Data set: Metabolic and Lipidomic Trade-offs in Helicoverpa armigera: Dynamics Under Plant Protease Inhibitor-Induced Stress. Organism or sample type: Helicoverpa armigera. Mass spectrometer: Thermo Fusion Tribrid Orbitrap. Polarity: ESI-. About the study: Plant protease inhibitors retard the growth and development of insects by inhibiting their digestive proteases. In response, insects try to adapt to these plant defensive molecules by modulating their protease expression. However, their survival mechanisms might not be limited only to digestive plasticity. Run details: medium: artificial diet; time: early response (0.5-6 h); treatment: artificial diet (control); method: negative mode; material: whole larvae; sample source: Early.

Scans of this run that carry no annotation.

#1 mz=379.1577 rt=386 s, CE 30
78.052:2 84.938:5 99.925:6 100.933:5 116.928:15 146.961:18 174.956:100 183.947:2 317.159:3 379.158:4

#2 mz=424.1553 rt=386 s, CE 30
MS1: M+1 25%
99.926:81 100.933:100 116.928:30 137.987:9 144.923:11 204.047:11 379.159:39 394.760:11

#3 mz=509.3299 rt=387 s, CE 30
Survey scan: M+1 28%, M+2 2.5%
96.959:4 111.979:2 119.865:2 174.955:6 304.913:5 313.708:2 354.667:2 405.330:2 409.047:2 509.330:100

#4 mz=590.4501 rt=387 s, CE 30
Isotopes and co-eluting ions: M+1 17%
112.985:17 113.989:5 133.967:6 136.897:6 231.755:6 406.277:6 446.493:6 488.361:5 572.440:18 590.450:100

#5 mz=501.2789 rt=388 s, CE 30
79.957:2 92.927:6 102.956:7 228.903:4 283.264:46 284.267:12 285.002:3 285.271:14 399.191:2 501.275:100

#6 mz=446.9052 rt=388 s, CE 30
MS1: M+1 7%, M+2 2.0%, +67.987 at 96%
146.961:4 174.956:100 242.944:8

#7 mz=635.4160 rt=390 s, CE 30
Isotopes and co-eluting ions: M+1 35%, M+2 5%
148.809:22 148.815:34 148.821:38 148.827:37 148.833:100 148.839:33 148.845:40 148.851:38 226.965:27 528.997:20

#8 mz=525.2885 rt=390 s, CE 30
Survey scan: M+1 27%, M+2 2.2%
79.957:2 125.858:1 161.012:1 174.956:2 309.259:3 309.280:54 418.750:2 525.289:100

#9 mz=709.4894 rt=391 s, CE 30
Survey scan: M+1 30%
153.179:88 176.795:97 239.196:94 402.151:96 406.072:97 492.840:100 520.772:88 560.032:99 670.669:91 670.728:96

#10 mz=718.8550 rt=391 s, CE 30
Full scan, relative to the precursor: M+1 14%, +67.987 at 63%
174.956:67 178.176:11 242.256:9 242.943:100 245.281:13 310.930:28 417.891:10 497.174:11 504.156:10 521.310:10

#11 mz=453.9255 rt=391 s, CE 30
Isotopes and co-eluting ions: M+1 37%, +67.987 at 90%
87.522:8 105.689:7 112.985:78 113.988:27 114.153:8 161.255:8 173.488:100

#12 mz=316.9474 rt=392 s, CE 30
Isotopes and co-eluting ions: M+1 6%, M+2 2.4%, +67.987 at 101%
112.985:100

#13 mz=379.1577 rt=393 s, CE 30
99.925:3 100.933:5 116.928:10 146.961:20 174.956:100 234.807:2 317.158:3 326.796:2 335.168:3 379.158:5

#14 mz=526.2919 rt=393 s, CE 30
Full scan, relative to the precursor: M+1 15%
123.981:4 179.215:5 215.826:4 309.279:15 310.283:40 334.949:4 365.837:5 422.218:4 526.292:100

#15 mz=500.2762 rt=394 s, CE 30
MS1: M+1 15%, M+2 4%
79.957:3 80.965:2 167.990:1 283.264:21 284.267:40 355.021:1 405.939:1 420.319:2 422.014:1 500.276:100

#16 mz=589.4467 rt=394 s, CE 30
112.985:83 171.102:8 180.973:24 248.960:29 277.122:4 279.118:7 293.212:8 295.227:6 571.435:17 589.447:100

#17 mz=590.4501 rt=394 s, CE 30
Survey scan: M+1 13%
95.106:6 112.985:18 123.131:5 171.111:6 251.291:5 427.409:5 498.044:5 536.626:5 572.440:17 590.450:100

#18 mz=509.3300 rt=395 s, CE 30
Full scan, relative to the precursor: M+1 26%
96.959:4 153.873:3 163.043:3 174.956:13 246.842:3 304.914:12 309.279:4 442.144:3 509.330:100

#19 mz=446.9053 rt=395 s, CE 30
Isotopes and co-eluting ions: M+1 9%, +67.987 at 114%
146.961:6 174.956:100 242.944:11

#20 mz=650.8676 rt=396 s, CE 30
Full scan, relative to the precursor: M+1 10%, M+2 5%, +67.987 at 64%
88.082:6 89.865:6 112.985:6 174.956:100 237.819:5 242.943:93 310.931:26 408.797:5 430.074:5 523.412:5

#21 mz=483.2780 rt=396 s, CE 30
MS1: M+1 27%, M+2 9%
75.916:4 94.875:5 105.055:4 137.901:5 229.824:4 283.264:16 340.003:6 370.815:5 473.423:5 483.278:100

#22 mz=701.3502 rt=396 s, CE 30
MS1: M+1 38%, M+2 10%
100.933:100 112.985:4 120.976:4 158.975:52 223.804:4 361.163:5 459.184:4 490.155:4 491.664:5 521.752:4

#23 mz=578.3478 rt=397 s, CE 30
78.033:30 128.074:30 256.272:31 277.122:100 278.125:81 331.138:28 476.865:27 547.413:31

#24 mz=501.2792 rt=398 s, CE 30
76.979:5 89.060:4 92.928:11 102.956:15 133.006:4 228.903:9 283.264:42 284.267:10 285.270:11 501.275:100

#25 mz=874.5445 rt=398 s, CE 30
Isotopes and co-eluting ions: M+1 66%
94.909:12 134.155:12 225.270:13 256.144:12 279.232:100 291.196:17 348.784:15 363.810:15 400.725:14

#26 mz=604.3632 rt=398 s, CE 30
87.054:16 139.021:16 148.831:100 148.874:18 343.693:20 351.713:19 412.840:17

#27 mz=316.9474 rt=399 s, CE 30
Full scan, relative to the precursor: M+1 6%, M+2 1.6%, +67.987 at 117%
112.985:100

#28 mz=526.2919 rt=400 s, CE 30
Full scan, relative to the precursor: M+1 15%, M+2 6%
94.910:6 106.063:6 171.050:6 183.162:6 309.279:21 310.283:25 331.082:7 409.363:8 526.292:100

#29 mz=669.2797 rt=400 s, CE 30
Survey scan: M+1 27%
118.982:8 126.905:100 158.975:8 192.928:16 196.886:8 213.203:10 334.814:8 465.305:21 535.248:8 626.504:8

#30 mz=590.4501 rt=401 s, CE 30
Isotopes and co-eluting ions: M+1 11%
112.985:12 113.988:5 149.913:4 180.972:5 248.961:6 279.119:5 406.779:5 510.553:4 572.440:17 590.450:100

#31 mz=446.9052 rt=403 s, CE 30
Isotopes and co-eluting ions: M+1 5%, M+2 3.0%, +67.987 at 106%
146.961:6 174.956:100 242.943:9 393.322:2

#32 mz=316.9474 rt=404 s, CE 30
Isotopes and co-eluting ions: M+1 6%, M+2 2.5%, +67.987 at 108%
112.985:100

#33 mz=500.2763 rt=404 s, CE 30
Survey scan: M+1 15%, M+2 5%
79.957:4 125.097:8 126.100:2 255.233:4 256.236:7 283.264:19 284.267:36 311.296:5 497.791:2 500.277:100

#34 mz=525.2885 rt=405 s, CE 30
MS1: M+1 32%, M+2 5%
79.957:3 80.965:2 134.172:2 140.979:2 281.248:3 309.280:55 437.491:3 445.333:3 465.304:10 525.289:100

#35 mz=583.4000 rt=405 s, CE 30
93.043:3 125.126:4 174.956:57 179.844:3 242.944:28 286.084:40 316.725:2 419.353:4 583.400:100

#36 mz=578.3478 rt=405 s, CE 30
138.844:75 205.915:63 277.124:78 293.216:65 466.309:100

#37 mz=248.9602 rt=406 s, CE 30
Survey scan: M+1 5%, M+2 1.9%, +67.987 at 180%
87.922:3 112.985:100 193.217:2

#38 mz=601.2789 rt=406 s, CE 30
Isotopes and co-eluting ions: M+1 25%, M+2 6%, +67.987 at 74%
192.928:3 465.304:100 533.292:4

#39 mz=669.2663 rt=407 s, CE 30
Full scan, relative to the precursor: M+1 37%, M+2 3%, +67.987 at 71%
126.905:11 465.304:100 533.292:8

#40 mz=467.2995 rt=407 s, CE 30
94.931:1 96.960:8 98.956:9 98.964:1 192.122:1 306.353:1 391.842:1 405.407:1 435.726:1 467.305:100

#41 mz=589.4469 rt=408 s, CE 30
112.985:62 171.102:7 180.973:24 248.960:17 293.212:6 295.227:4 417.337:6 553.426:4 571.438:15 589.447:100

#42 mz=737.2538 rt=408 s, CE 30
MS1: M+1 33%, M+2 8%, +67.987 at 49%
112.985:3 154.946:4 164.028:3 282.712:3 348.942:3 355.856:3 381.790:3 465.304:100 480.970:4 533.292:17

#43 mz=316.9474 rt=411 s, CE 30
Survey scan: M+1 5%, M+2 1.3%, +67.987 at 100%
112.985:100 173.486:3

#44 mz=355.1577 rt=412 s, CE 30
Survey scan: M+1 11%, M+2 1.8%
84.938:24 99.926:11 100.933:28 116.928:100 225.222:3 293.158:11 311.168:27 337.148:3 355.158:52

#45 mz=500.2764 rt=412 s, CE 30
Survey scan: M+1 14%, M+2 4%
79.957:4 125.097:11 126.100:4 187.097:6 255.233:7 256.236:10 283.264:20 284.267:43 311.295:15 500.276:100

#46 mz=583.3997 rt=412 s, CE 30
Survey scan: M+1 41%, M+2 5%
131.114:2 174.956:24 242.943:13 286.084:37 315.125:2 376.074:2 419.353:4 493.329:2 537.051:2 583.400:100

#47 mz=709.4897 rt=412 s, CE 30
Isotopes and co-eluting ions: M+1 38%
201.209:28 259.232:25 279.233:100 300.730:26 370.918:33 422.074:30 426.912:28 465.470:29 609.339:29 671.892:27

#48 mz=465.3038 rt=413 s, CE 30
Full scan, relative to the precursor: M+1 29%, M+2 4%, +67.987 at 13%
96.960:15 465.304:100

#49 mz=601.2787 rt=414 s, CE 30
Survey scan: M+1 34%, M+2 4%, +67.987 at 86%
96.960:2 120.849:2 149.182:2 316.723:2 365.016:2 393.835:2 422.773:2 465.304:100 533.291:6

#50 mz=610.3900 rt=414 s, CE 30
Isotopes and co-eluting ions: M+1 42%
100.933:2 116.928:13 293.158:3 311.168:8 355.158:100

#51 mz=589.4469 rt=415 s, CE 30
112.985:61 171.102:8 180.973:19 248.960:25 293.211:10 295.228:7 417.337:4 553.426:4 571.436:16 589.447:100

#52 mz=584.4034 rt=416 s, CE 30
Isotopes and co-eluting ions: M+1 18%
114.141:3 194.091:3 243.947:3 286.084:19 287.088:17 420.355:4 523.001:3 584.403:100

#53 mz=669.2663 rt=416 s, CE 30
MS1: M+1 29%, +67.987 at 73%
126.905:8 148.813:7 148.820:9 148.828:12 148.836:17 148.843:7 148.851:6 148.858:6 465.304:100 533.292:6

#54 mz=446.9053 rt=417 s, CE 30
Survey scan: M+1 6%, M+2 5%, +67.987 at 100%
146.961:7 174.956:100 242.943:9

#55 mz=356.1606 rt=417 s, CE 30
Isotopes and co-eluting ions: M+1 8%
84.938:20 99.926:41 100.933:22 101.933:14 116.928:100 117.928:68 264.139:7 294.160:21 312.170:41 356.160:85

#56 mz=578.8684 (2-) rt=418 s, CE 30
102.957:59 112.985:21 170.944:34 173.489:40 180.973:8 238.932:100 248.960:17 277.122:7 306.919:35 661.620:6

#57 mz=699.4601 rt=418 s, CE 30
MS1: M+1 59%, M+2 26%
103.855:22 111.856:20 148.835:100 226.220:20 232.260:19 288.008:20 642.435:24

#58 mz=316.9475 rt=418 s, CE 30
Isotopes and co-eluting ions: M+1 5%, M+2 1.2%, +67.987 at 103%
112.985:100

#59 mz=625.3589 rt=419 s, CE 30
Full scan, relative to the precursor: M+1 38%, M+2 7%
85.956:98 91.866:81 136.074:78 146.073:93 151.040:100 250.155:73 274.968:79 344.214:93 487.009:99

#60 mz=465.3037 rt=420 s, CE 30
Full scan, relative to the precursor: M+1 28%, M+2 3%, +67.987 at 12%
96.960:16 465.304:100

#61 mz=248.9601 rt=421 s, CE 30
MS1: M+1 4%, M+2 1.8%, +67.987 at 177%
112.985:100 173.490:4

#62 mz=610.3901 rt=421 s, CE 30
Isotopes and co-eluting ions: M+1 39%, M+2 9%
103.869:3 116.928:12 280.093:3 293.159:3 311.168:11 355.158:100 409.245:3 486.491:3 550.256:3 600.220:3

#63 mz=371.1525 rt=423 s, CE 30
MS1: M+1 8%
100.933:15 125.060:7 166.924:11 210.008:5 268.978:7 339.163:100

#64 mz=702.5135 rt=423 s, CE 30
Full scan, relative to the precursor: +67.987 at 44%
85.109:11 127.051:23 145.061:26 157.836:12 171.108:12 247.208:11 266.840:12 392.982:12 627.152:12 702.515:100

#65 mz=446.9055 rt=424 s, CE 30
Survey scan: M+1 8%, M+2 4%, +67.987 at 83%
146.961:3 174.956:100 242.943:8

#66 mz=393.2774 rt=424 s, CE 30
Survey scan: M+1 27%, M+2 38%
85.014:28 87.930:26 90.324:26 95.557:32 99.581:29 116.684:28 126.810:26 173.483:83 173.492:100 244.354:29

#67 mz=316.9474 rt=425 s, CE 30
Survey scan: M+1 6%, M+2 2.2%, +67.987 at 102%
112.985:100 173.485:4

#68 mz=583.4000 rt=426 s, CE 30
121.090:4 174.956:50 179.107:4 227.784:4 242.943:31 271.229:6 272.284:4 286.084:33 409.215:5 583.400:100

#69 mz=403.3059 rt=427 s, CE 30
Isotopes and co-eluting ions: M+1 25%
112.986:98 144.100:97 154.147:99 159.887:89 164.890:94 183.924:100 201.774:93

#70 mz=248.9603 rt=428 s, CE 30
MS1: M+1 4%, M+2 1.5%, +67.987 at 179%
112.985:100

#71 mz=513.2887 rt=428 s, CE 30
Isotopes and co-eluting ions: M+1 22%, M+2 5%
79.957:2 80.965:2 80.979:2 102.956:2 104.954:9 112.985:3 127.079:1 240.929:2 297.280:55 513.289:100

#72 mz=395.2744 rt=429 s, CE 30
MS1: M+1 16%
102.948:38 130.087:41 146.938:97 148.817:46 148.823:57 148.828:63 148.836:100 148.841:46 148.847:49 190.928:45

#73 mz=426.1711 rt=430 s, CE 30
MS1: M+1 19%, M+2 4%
99.926:74 100.933:100 116.928:24 144.923:14 148.819:14 148.826:16 148.833:40 148.854:13 337.184:13 381.174:60

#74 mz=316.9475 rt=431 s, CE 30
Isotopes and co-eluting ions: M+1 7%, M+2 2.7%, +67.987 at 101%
112.985:100

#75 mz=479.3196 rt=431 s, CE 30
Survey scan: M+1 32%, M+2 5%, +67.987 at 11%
96.960:14 479.320:100

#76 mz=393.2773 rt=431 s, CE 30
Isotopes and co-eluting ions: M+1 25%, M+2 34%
165.968:100 174.965:90 231.831:96 311.670:96 336.116:86

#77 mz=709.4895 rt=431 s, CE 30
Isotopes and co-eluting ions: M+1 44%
155.107:38 264.283:25 279.233:100 281.249:31 348.070:29 409.121:31 460.371:29 462.824:25 516.143:25 691.764:34

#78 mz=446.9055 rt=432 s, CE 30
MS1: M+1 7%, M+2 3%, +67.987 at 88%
146.961:7 174.956:100 242.943:11

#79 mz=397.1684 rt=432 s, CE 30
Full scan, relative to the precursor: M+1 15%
100.933:9 102.933:6 146.923:9 365.179:100

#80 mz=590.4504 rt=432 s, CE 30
112.985:23 152.068:13 295.228:26 296.233:16 312.227:16 335.998:14 491.803:14 518.607:14 572.438:21 590.450:100

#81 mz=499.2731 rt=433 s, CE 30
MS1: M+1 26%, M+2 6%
79.957:3 125.097:5 145.164:3 158.978:7 187.097:3 283.264:61 325.827:3 328.148:3 340.354:4 499.273:100

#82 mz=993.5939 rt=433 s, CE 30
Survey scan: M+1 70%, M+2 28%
135.995:3 177.076:7 277.180:8 335.142:3 363.744:3 395.244:100 395.273:6 449.254:8 723.360:3 904.396:3

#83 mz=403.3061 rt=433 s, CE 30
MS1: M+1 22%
79.961:58 112.985:100 133.115:64 154.932:84 175.908:62 179.070:62 235.120:64

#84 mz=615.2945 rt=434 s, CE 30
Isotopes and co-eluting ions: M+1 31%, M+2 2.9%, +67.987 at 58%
479.320:100 547.307:5

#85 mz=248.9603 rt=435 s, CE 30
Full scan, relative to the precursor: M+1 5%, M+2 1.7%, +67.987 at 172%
112.985:100 173.482:3 173.491:8

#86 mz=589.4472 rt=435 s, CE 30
112.985:100 171.102:9 180.973:28 248.960:29 277.216:13 293.212:17 295.227:22 311.222:20 571.435:10 589.446:64

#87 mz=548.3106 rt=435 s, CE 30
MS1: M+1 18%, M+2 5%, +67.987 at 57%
96.960:4 167.176:2 402.291:2 405.430:2 479.322:3 480.323:100

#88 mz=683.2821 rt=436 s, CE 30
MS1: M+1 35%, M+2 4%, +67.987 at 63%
148.819:3 148.831:8 148.843:3 479.280:4 479.320:100 547.307:6

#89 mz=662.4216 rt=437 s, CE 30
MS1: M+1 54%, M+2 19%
116.929:20 294.091:14 335.044:13 381.173:100 388.310:13 394.881:14 409.067:16 409.097:15 534.986:16

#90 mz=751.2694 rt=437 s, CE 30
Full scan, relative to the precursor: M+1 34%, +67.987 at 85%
148.817:6 148.823:8 148.829:11 148.836:11 148.842:8 148.849:5 479.319:100 479.356:7 547.307:18 562.811:4

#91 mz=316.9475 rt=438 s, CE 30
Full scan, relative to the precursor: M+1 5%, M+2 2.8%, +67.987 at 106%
112.985:100 173.490:3

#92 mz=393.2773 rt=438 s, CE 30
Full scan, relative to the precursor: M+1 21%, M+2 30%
120.149:71 124.085:75 127.828:80 209.136:76 224.063:82 355.254:100

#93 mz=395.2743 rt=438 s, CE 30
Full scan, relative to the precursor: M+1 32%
102.949:29 114.846:20 121.139:16 138.148:16 146.938:100 174.956:31 190.928:21 202.014:17 202.808:18 277.182:21

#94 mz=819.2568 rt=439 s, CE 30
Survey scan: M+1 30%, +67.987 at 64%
79.106:7 96.942:6 112.985:7 211.051:7 216.756:6 283.922:6 411.206:8 479.320:100 547.310:30 766.254:7

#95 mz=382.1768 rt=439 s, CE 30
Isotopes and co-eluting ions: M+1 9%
76.924:26 99.925:60 116.928:100 117.928:46 151.075:34 181.089:29 213.813:32 338.187:48 371.713:30 382.176:96

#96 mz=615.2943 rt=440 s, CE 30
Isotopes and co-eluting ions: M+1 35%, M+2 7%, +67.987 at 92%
479.262:2 479.320:100 547.306:5

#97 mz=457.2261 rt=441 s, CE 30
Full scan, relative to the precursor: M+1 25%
89.868:5 100.933:100 105.924:5 283.265:6 418.136:6 425.139:6

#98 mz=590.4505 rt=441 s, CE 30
112.985:68 148.811:33 148.818:42 148.823:56 148.830:100 148.837:68 148.843:62 148.849:53 148.855:37 590.451:99

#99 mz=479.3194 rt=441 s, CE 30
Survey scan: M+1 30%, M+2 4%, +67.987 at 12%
96.960:13 479.320:100

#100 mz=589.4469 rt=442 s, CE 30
112.985:100 180.973:27 248.960:37 277.217:8 279.233:7 293.212:12 295.228:14 311.222:19 571.436:7 589.447:31
